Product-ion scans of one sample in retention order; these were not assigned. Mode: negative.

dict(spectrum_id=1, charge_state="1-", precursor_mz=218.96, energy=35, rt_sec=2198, mz_values=np.array([160.88, 161.99]), intensity_values=np.array([100, 5]))

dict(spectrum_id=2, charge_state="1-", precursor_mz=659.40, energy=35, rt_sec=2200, mz_values=np.array([599.29, 600.31]), intensity_values=np.array([100, 33]))

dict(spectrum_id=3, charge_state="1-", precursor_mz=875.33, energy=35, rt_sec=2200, mz_values=np.array([668.23, 710.03, 727.23, 728.02, 828.67]), intensity_values=np.array([8, 25, 12, 100, 86]))

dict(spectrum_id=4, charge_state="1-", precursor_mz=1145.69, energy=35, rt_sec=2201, mz_values=np.array([1041.24, 1098.03, 1099.19]), intensity_values=np.array([25, 100, 48]))

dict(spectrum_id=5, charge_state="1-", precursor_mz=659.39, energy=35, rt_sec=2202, mz_values=np.array([599.32, 600.29]), intensity_values=np.array([100, 37]))

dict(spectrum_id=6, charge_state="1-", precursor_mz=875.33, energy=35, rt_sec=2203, mz_values=np.array([625.71, 668.18, 710.05, 727.27, 727.90, 828.17, 828.77]), intensity_values=np.array([6, 11, 26, 13, 100, 18, 83]))

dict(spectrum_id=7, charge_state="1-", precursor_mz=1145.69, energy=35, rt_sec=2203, mz_values=np.array([1030.39, 1031.25, 1040.78, 1041.42, 1081.28, 1097.50, 1098.17, 1099.25]), intensity_values=np.array([4, 5, 6, 14, 5, 8, 100, 72]))

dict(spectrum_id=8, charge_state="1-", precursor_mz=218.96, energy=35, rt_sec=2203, mz_values=np.array([160.92, 161.88]), intensity_values=np.array([100, 6]))

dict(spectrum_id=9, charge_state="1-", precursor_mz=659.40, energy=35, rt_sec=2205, mz_values=np.array([599.26, 600.34]), intensity_values=np.array([100, 37]))

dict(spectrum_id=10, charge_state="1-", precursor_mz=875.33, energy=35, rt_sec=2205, mz_values=np.array([625.74, 668.09, 710.05, 727.82, 828.73]), intensity_values=np.array([4, 9, 16, 100, 88]))

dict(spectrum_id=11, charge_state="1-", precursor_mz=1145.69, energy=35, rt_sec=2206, mz_values=np.array([1041.30, 1081.35, 1098.08, 1099.15]), intensity_values=np.array([10, 7, 100, 47]))

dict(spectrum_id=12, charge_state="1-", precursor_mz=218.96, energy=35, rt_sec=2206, mz_values=np.array([160.86, 161.88]), intensity_values=np.array([100, 7]))

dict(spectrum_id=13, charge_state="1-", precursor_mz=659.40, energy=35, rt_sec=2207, mz_values=np.array([599.30, 600.29]), intensity_values=np.array([100, 29]))

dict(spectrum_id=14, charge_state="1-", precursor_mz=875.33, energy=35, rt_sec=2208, mz_values=np.array([668.04, 710.03, 727.78, 828.15, 828.79]), intensity_values=np.array([10, 20, 100, 6, 73]))

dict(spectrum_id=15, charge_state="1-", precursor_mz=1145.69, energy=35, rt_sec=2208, mz_values=np.array([1041.08, 1098.16, 1099.25]), intensity_values=np.array([4, 100, 45]))

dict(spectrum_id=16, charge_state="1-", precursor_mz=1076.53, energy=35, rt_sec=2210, mz_values=np.array([1030.39]), intensity_values=np.array([100]))

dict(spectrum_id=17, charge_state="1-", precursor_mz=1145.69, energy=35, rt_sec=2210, mz_values=np.array([1098.09, 1099.27]), intensity_values=np.array([100, 40]))

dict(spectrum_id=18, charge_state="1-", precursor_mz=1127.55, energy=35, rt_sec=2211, mz_values=np.array([928.17, 996.14, 1079.30, 1080.74, 1081.41, 1090.25, 1091.31, 1092.34, 1105.58, 1106.49]), intensity_values=np.array([24, 8, 10, 16, 34, 100, 34, 11, 10, 10]))

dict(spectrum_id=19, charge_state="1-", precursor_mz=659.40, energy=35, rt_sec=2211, mz_values=np.array([599.32, 600.31]), intensity_values=np.array([100, 32]))

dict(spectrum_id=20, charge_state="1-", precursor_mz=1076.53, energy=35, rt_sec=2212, mz_values=np.array([1030.27]), intensity_values=np.array([100]))

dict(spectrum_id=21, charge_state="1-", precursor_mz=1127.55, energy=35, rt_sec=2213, mz_values=np.array([868.28, 928.21, 1030.31, 1080.17, 1081.37, 1090.17, 1090.96, 1092.37, 1105.29, 1109.92]), intensity_values=np.array([24, 30, 85, 19, 92, 100, 62, 46, 51, 22]))

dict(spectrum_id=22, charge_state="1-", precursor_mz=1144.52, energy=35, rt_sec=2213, mz_values=np.array([1098.13]), intensity_values=np.array([100]))

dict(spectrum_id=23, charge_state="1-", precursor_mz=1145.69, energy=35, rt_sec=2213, mz_values=np.array([1098.13, 1099.27]), intensity_values=np.array([100, 34]))

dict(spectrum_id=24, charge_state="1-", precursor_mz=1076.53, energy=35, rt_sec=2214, mz_values=np.array([1030.28]), intensity_values=np.array([100]))

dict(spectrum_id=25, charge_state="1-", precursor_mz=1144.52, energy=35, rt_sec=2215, mz_values=np.array([1098.13]), intensity_values=np.array([100]))

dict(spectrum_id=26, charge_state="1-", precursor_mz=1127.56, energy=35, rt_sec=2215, mz_values=np.array([958.25, 996.04, 1030.22, 1079.72, 1081.30, 1082.25, 1090.33, 1091.29, 1092.33, 1110.48]), intensity_values=np.array([23, 17, 79, 29, 64, 15, 73, 33, 100, 21]))

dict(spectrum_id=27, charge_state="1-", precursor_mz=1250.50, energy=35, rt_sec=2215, mz_values=np.array([868.30, 898.23, 1030.27, 1031.29]), intensity_values=np.array([8, 8, 100, 38]))

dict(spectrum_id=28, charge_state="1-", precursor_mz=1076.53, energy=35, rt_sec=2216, mz_values=np.array([1030.35]), intensity_values=np.array([100]))

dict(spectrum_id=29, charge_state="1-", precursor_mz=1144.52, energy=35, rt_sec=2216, mz_values=np.array([1098.12]), intensity_values=np.array([100]))

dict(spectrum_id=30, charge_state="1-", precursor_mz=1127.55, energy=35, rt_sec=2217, mz_values=np.array([868.35, 898.39, 928.17, 958.25, 1030.28, 1080.54, 1081.30, 1090.35, 1091.29, 1092.27]), intensity_values=np.array([29, 26, 12, 22, 56, 21, 25, 100, 36, 59]))

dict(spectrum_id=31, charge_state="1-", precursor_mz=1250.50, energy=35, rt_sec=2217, mz_values=np.array([868.28, 898.26, 1030.25, 1031.28]), intensity_values=np.array([10, 8, 100, 37]))

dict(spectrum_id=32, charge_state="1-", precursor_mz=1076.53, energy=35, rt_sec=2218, mz_values=np.array([1030.26]), intensity_values=np.array([100]))

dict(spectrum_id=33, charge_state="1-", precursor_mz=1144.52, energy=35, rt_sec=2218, mz_values=np.array([1097.59, 1098.26]), intensity_values=np.array([9, 100]))

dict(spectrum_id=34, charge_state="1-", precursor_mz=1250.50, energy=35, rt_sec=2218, mz_values=np.array([868.30, 898.29, 1030.28, 1031.35]), intensity_values=np.array([8, 9, 100, 27]))

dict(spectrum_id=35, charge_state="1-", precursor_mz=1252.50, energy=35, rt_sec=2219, mz_values=np.array([868.30, 898.33, 1030.29, 1031.29, 1032.22]), intensity_values=np.array([7, 7, 100, 43, 10]))

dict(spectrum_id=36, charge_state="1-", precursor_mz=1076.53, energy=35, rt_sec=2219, mz_values=np.array([1030.25]), intensity_values=np.array([100]))

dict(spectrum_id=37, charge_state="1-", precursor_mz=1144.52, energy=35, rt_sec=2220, mz_values=np.array([1098.14]), intensity_values=np.array([100]))

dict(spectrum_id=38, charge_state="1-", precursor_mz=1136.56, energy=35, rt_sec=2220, mz_values=np.array([1088.24, 1089.51, 1090.28]), intensity_values=np.array([10, 10, 100]))

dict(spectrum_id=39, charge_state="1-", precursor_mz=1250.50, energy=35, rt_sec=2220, mz_values=np.array([868.23, 898.28, 1030.32, 1031.30]), intensity_values=np.array([8, 8, 100, 30]))

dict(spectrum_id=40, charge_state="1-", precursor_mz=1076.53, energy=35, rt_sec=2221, mz_values=np.array([1030.28]), intensity_values=np.array([100]))

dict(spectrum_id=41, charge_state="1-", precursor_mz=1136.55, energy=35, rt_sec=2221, mz_values=np.array([1090.24]), intensity_values=np.array([100]))

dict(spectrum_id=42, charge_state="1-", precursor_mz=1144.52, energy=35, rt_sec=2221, mz_values=np.array([1098.10]), intensity_values=np.array([100]))

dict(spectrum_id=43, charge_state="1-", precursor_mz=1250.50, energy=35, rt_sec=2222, mz_values=np.array([868.31, 898.26, 1030.27, 1031.26, 1202.14, 1203.13]), intensity_values=np.array([7, 10, 100, 38, 5, 5]))

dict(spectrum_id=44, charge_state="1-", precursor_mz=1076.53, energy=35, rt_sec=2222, mz_values=np.array([1030.24]), intensity_values=np.array([100]))

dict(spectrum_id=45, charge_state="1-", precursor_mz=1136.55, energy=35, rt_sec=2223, mz_values=np.array([1090.26]), intensity_values=np.array([100]))

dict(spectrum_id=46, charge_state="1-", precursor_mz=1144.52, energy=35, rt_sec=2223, mz_values=np.array([1098.11]), intensity_values=np.array([100]))

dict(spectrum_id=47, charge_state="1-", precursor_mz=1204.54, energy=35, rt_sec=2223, mz_values=np.array([1158.07]), intensity_values=np.array([100]))

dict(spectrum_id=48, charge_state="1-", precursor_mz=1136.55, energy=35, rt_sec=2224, mz_values=np.array([1090.21]), intensity_values=np.array([100]))

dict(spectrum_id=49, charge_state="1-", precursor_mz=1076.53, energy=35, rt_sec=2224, mz_values=np.array([1030.34]), intensity_values=np.array([100]))

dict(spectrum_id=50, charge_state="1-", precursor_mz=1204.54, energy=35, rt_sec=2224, mz_values=np.array([1158.13]), intensity_values=np.array([100]))

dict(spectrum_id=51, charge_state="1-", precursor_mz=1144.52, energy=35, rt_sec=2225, mz_values=np.array([981.31, 982.29, 983.37, 1030.35, 1096.23, 1098.11]), intensity_values=np.array([4, 17, 7, 6, 9, 100]))

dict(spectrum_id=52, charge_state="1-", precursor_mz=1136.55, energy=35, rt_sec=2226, mz_values=np.array([1090.23]), intensity_values=np.array([100]))

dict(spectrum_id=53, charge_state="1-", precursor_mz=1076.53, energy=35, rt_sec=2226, mz_values=np.array([1030.28]), intensity_values=np.array([100]))

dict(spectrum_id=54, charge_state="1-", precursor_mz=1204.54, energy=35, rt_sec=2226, mz_values=np.array([1158.16]), intensity_values=np.array([100]))

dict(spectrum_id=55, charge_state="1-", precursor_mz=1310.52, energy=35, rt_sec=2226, mz_values=np.array([928.35, 958.31, 1090.21, 1091.35]), intensity_values=np.array([10, 9, 100, 8]))

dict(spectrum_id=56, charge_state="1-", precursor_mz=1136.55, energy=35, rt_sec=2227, mz_values=np.array([1090.29]), intensity_values=np.array([100]))

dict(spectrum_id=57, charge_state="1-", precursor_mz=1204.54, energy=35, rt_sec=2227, mz_values=np.array([1158.09]), intensity_values=np.array([100]))

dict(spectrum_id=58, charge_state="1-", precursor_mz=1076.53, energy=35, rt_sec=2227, mz_values=np.array([1030.30]), intensity_values=np.array([100]))

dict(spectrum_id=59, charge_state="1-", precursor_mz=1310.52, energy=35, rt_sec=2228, mz_values=np.array([928.34, 958.27, 1090.25, 1091.24]), intensity_values=np.array([12, 9, 100, 6]))

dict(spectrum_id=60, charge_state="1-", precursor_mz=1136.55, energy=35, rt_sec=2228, mz_values=np.array([1090.28]), intensity_values=np.array([100]))

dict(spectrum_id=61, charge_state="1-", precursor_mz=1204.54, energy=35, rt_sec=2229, mz_values=np.array([1158.04]), intensity_values=np.array([100]))

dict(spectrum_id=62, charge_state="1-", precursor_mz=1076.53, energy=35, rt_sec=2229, mz_values=np.array([1030.34]), intensity_values=np.array([100]))

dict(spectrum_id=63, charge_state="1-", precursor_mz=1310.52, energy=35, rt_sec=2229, mz_values=np.array([928.35, 958.25, 1090.22]), intensity_values=np.array([11, 8, 100]))

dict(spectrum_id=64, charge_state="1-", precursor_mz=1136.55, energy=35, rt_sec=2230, mz_values=np.array([1090.34]), intensity_values=np.array([100]))

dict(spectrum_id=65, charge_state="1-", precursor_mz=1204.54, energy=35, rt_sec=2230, mz_values=np.array([1158.12]), intensity_values=np.array([100]))

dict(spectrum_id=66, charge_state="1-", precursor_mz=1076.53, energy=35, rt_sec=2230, mz_values=np.array([1030.24]), intensity_values=np.array([100]))

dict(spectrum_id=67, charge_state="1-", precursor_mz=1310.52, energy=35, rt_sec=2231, mz_values=np.array([928.32, 958.23, 1090.21, 1091.32]), intensity_values=np.array([11, 10, 100, 8]))

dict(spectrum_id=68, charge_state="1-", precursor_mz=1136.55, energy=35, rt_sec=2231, mz_values=np.array([1090.33]), intensity_values=np.array([100]))

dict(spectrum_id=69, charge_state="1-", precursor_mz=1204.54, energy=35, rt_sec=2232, mz_values=np.array([1158.08]), intensity_values=np.array([100]))

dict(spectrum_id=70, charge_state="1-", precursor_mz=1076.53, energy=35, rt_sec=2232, mz_values=np.array([1030.27]), intensity_values=np.array([100]))

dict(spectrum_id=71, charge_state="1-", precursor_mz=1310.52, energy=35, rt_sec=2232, mz_values=np.array([928.28, 958.30, 1090.20, 1091.28]), intensity_values=np.array([10, 10, 100, 6]))

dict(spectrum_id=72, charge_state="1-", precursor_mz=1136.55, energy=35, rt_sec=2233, mz_values=np.array([1089.81, 1090.41]), intensity_values=np.array([9, 100]))

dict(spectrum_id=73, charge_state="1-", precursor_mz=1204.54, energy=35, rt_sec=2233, mz_values=np.array([1158.12]), intensity_values=np.array([100]))

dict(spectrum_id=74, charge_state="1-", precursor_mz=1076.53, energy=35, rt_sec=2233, mz_values=np.array([1030.33]), intensity_values=np.array([100]))

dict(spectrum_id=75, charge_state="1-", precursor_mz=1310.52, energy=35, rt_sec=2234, mz_values=np.array([928.20, 958.30, 1090.25]), intensity_values=np.array([10, 10, 100]))

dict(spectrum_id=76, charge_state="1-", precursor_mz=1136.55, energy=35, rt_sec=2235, mz_values=np.array([1090.23]), intensity_values=np.array([100]))

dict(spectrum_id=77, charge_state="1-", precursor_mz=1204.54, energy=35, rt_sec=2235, mz_values=np.array([1158.12]), intensity_values=np.array([100]))

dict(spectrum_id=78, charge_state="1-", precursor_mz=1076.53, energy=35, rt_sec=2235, mz_values=np.array([1030.25]), intensity_values=np.array([100]))

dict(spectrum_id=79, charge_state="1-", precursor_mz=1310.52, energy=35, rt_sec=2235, mz_values=np.array([928.27, 958.26, 1090.28, 1091.28, 1262.01]), intensity_values=np.array([11, 9, 100, 6, 4]))

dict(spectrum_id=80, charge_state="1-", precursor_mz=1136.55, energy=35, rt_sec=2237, mz_values=np.array([1090.25]), intensity_values=np.array([100]))

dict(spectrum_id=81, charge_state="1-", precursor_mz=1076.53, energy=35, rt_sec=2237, mz_values=np.array([1030.29]), intensity_values=np.array([100]))

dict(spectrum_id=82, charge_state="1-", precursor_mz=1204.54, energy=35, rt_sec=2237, mz_values=np.array([1158.08]), intensity_values=np.array([100]))

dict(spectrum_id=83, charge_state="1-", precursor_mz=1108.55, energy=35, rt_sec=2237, mz_values=np.array([1062.27]), intensity_values=np.array([100]))

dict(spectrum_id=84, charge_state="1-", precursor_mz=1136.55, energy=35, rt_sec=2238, mz_values=np.array([1090.26]), intensity_values=np.array([100]))

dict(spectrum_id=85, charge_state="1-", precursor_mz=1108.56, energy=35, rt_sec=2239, mz_values=np.array([1062.28]), intensity_values=np.array([100]))

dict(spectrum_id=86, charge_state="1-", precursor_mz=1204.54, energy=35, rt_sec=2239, mz_values=np.array([1158.09]), intensity_values=np.array([100]))

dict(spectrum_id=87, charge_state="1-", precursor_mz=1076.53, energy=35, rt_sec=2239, mz_values=np.array([1030.20]), intensity_values=np.array([100]))

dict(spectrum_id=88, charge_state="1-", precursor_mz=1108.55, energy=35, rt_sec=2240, mz_values=np.array([1062.33]), intensity_values=np.array([100]))

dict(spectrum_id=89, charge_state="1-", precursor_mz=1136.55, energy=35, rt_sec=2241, mz_values=np.array([1090.21]), intensity_values=np.array([100]))

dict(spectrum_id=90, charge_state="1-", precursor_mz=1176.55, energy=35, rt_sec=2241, mz_values=np.array([1130.10]), intensity_values=np.array([100]))

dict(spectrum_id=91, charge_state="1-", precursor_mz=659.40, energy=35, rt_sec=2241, mz_values=np.array([599.26, 600.37]), intensity_values=np.array([100, 36]))

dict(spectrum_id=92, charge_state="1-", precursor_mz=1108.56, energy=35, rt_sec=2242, mz_values=np.array([1062.28]), intensity_values=np.array([100]))

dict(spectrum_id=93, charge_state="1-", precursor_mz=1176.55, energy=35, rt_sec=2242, mz_values=np.array([1130.13]), intensity_values=np.array([100]))

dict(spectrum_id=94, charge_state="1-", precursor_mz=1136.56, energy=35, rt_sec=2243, mz_values=np.array([1090.26]), intensity_values=np.array([100]))

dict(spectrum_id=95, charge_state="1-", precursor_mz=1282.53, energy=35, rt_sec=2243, mz_values=np.array([900.33, 1062.31, 1063.38]), intensity_values=np.array([7, 100, 4]))

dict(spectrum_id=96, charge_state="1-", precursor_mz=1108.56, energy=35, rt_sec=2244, mz_values=np.array([1062.25]), intensity_values=np.array([100]))

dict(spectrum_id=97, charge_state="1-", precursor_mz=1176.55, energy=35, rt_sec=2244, mz_values=np.array([1130.14]), intensity_values=np.array([100]))

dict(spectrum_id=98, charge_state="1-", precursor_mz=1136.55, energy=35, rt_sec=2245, mz_values=np.array([1090.25]), intensity_values=np.array([100]))

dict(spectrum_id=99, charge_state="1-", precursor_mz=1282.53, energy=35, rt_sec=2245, mz_values=np.array([900.34, 1062.27]), intensity_values=np.array([10, 100]))

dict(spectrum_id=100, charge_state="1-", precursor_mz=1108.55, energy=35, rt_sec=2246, mz_values=np.array([1062.29]), intensity_values=np.array([100]))

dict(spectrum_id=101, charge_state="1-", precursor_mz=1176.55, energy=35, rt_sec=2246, mz_values=np.array([1130.17]), intensity_values=np.array([100]))

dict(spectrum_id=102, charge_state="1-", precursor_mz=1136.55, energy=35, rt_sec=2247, mz_values=np.array([1090.35]), intensity_values=np.array([100]))

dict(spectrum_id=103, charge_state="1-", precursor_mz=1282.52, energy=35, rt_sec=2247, mz_values=np.array([900.32, 1062.30, 1063.34]), intensity_values=np.array([9, 100, 5]))

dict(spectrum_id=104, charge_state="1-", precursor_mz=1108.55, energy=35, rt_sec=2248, mz_values=np.array([1062.28]), intensity_values=np.array([100]))

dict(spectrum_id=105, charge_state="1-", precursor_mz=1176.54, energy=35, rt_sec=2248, mz_values=np.array([1130.19]), intensity_values=np.array([100]))

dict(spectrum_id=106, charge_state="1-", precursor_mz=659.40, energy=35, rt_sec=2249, mz_values=np.array([599.32, 600.32, 636.11]), intensity_values=np.array([100, 38, 5]))

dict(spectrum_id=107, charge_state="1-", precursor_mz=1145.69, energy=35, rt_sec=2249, mz_values=np.array([900.30, 982.44, 1041.34, 1062.20, 1063.47, 1081.52, 1097.45, 1098.22, 1099.26, 1100.24]), intensity_values=np.array([5, 5, 14, 7, 10, 5, 18, 100, 50, 29]))

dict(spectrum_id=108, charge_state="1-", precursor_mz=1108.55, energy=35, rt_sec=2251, mz_values=np.array([1062.28]), intensity_values=np.array([100]))

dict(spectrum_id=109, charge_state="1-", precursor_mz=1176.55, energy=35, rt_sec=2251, mz_values=np.array([1129.72, 1130.32]), intensity_values=np.array([34, 100]))

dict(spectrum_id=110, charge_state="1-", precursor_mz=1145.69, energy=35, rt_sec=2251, mz_values=np.array([900.58, 1033.28, 1041.18, 1052.29, 1062.42, 1097.41, 1098.20, 1099.14, 1100.16]), intensity_values=np.array([5, 7, 39, 6, 10, 34, 100, 56, 28]))

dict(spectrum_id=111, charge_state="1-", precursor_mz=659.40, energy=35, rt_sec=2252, mz_values=np.array([599.34, 600.40, 636.09]), intensity_values=np.array([100, 33, 5]))

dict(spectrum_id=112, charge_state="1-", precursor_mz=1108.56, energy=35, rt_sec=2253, mz_values=np.array([1060.31, 1062.27]), intensity_values=np.array([6, 100]))

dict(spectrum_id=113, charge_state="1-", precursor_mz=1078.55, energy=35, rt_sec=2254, mz_values=np.array([1032.25]), intensity_values=np.array([100]))

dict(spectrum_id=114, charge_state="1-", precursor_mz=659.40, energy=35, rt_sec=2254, mz_values=np.array([599.30, 600.40]), intensity_values=np.array([100, 31]))

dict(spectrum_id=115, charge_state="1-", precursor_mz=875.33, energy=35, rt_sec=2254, mz_values=np.array([668.23, 710.08, 727.86, 828.14, 828.81]), intensity_values=np.array([9, 21, 100, 10, 69]))

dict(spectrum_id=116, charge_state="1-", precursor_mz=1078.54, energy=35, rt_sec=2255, mz_values=np.array([1032.36]), intensity_values=np.array([100]))

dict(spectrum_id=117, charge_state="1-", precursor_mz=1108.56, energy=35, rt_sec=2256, mz_values=np.array([1060.34, 1062.22]), intensity_values=np.array([7, 100]))

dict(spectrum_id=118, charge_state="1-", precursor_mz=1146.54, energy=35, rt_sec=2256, mz_values=np.array([1041.26, 1100.14]), intensity_values=np.array([5, 100]))

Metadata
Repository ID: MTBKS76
